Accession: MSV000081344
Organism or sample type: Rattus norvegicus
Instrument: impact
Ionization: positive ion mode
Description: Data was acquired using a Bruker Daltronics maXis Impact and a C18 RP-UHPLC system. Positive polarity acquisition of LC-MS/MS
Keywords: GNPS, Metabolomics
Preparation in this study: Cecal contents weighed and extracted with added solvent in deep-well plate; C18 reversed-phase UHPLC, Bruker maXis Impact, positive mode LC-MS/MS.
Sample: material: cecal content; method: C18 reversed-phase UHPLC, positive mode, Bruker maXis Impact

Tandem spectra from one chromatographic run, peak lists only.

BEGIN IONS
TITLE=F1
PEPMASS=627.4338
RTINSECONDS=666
175.1305 42
186.1208 41
380.2407 57
389.2444 78
409.2596 41
438.2772 56
447.2870 100
505.3294 74
563.3692 77
621.4106 63
END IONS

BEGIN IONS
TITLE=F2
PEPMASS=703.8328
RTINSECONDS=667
117.0883 100
389.2440 76
410.2534 62
439.2726 72
447.2876 90
468.2912 67
497.3114 58
621.4091 60
701.4597 64
701.7961 59
END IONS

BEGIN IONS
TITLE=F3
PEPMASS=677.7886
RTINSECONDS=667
157.1212 4
175.1285 5
389.2432 5
419.2605 6
447.2812 8
505.3270 6
674.9393 5
675.1867 7
675.4383 7
677.7858 100
END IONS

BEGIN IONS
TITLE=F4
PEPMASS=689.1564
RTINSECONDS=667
117.0887 100
175.1299 72
233.1693 69
389.2425 63
405.2384 66
446.2748 88
447.2863 75
563.3691 76
621.4086 91
679.4485 66
END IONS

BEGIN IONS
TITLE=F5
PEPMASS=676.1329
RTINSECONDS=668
117.0889 79
419.2570 62
447.2860 71
477.2950 67
563.3698 74
621.4139 68
651.4214 63
672.7816 78
673.1154 100
673.7831 65
END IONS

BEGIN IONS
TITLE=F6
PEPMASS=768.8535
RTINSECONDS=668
87.0433 53
99.0786 92
115.0737 73
117.0907 92
133.0842 54
157.1196 83
175.1286 60
765.4998 82
765.8326 100
766.1744 72
END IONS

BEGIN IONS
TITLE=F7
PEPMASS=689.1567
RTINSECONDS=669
117.0877 100
389.2442 90
405.2417 75
417.2594 82
446.2818 73
447.2880 88
475.3009 90
505.3265 100
679.4538 87
687.4526 77
END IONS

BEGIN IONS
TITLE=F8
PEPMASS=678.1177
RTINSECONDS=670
117.0885 6
389.2406 5
409.2615 5
419.2548 5
424.2703 5
447.2828 6
453.2862 6
505.3270 6
651.4185 5
678.1207 100
END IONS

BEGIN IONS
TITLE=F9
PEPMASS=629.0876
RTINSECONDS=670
117.0899 4
389.2447 7
409.2626 5
438.2836 5
447.2860 8
467.3015 5
505.3264 7
563.3660 5
621.4086 7
629.0870 100
END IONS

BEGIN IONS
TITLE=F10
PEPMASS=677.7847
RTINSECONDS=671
117.0888 4
361.2136 3
389.2464 5
424.2642 4
447.2858 5
505.3255 5
563.3668 4
621.4098 4
651.4178 4
677.7854 100
END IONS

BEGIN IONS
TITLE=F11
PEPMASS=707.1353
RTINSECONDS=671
117.0901 4
175.1300 4
391.2254 4
439.2766 4
447.2822 6
505.3267 4
563.3681 4
621.4129 7
679.4431 5
707.1357 100
END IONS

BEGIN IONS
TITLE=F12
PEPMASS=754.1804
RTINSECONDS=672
99.0787 49
117.0881 100
175.1288 77
233.1681 63
505.3284 53
621.4108 40
737.4889 53
750.8169 42
751.1566 65
751.4987 48
END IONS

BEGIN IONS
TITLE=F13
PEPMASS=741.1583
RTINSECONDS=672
117.0887 14
175.1298 10
233.1685 8
409.2608 10
438.2819 8
447.2864 8
467.3009 12
496.3200 8
737.4927 11
741.1572 100
END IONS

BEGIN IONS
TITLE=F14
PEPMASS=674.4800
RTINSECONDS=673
117.0897 94
361.2137 57
389.2442 89
409.2616 72
419.2569 78
424.2665 95
447.2861 100
467.3060 64
505.3277 67
563.3694 72
END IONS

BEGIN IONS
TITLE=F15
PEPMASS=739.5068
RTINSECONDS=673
117.0888 67
175.1292 100
409.2617 64
438.2816 58
447.2854 92
496.3256 66
505.3279 59
563.3653 56
736.4869 96
737.4903 95
END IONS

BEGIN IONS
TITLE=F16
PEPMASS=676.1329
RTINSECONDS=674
175.1306 89
389.2436 82
419.2522 79
447.2845 88
453.2895 89
477.2972 92
563.3690 100
593.3831 67
621.4084 80
651.4230 68
END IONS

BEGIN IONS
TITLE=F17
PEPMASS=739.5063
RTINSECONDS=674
117.0891 87
157.1185 61
175.1298 78
389.2451 56
438.2833 67
447.2859 59
467.3036 76
679.4514 70
736.4834 100
737.4902 88
END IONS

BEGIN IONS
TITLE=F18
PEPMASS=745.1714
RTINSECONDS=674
117.0882 11
438.2843 14
447.2864 11
467.3049 13
692.1279 11
692.4622 12
741.4927 64
741.8293 49
742.1602 22
745.1714 100
END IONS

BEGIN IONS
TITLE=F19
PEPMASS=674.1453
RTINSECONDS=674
117.0883 100
157.1202 71
175.1293 69
380.2401 63
447.2868 76
453.2895 66
505.3226 75
563.3699 76
621.4072 69
651.4202 89
END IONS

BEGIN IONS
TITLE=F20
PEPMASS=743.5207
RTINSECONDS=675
117.0880 7
438.2803 6
467.3054 6
496.3209 5
505.3289 6
621.4061 5
740.8232 74
741.1588 100
741.4929 62
741.8264 33
END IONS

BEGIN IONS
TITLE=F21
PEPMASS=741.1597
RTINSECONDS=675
117.0887 15
409.2595 8
438.2825 9
447.2879 10
467.3004 9
505.3250 8
563.3696 8
679.4543 7
737.4932 8
741.1600 100
END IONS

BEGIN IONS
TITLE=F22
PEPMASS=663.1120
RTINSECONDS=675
90.9751 5
117.0894 7
175.1288 5
402.2537 5
431.2737 5
433.2714 5
447.2846 4
491.3168 4
505.3286 4
663.1099 100
END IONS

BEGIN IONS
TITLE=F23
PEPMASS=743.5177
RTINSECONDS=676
117.0882 5
447.2850 5
496.3237 5
563.3662 5
692.4611 5
737.4943 5
740.8229 81
741.1588 100
741.4940 71
741.8290 35
END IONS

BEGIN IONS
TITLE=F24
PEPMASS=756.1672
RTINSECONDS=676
99.0782 7
117.0878 8
157.1184 7
175.1303 7
389.2486 9
409.2620 7
425.2597 7
447.2882 7
563.3687 7
756.1693 100
END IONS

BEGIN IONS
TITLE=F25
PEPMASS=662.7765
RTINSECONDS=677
117.0881 7
389.2457 5
402.2534 5
433.2720 5
447.2852 6
491.3100 5
505.3256 6
563.3665 4
621.4089 6
662.7759 100
END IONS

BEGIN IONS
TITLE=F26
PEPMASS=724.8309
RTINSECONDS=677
117.0889 100
157.1204 86
175.1308 52
447.2873 84
497.3112 55
563.3677 53
679.4498 57
721.4802 84
721.8051 78
722.1408 82
END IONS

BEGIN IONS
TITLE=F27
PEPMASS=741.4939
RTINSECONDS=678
117.0879 14
175.1298 15
438.2823 11
447.2867 12
467.2999 16
505.3286 12
621.4102 11
679.4510 14
737.4879 13
741.4923 100
END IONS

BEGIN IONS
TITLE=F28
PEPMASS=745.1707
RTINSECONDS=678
438.2835 15
447.2870 11
467.3018 13
496.3177 11
525.3452 11
741.1577 17
741.4927 86
741.8284 55
742.1621 26
745.1696 100
END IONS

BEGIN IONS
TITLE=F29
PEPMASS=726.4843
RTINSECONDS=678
117.0893 7
157.1190 4
175.1306 4
389.2426 4
409.2600 4
446.2853 4
447.2848 4
468.2985 3
679.4493 4
726.4839 100
END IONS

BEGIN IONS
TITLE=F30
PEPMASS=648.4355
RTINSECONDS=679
117.0884 8
351.2180 5
380.2412 8
389.2459 8
438.2840 5
447.2855 7
505.3299 7
563.3647 7
621.4080 8
648.4333 100
END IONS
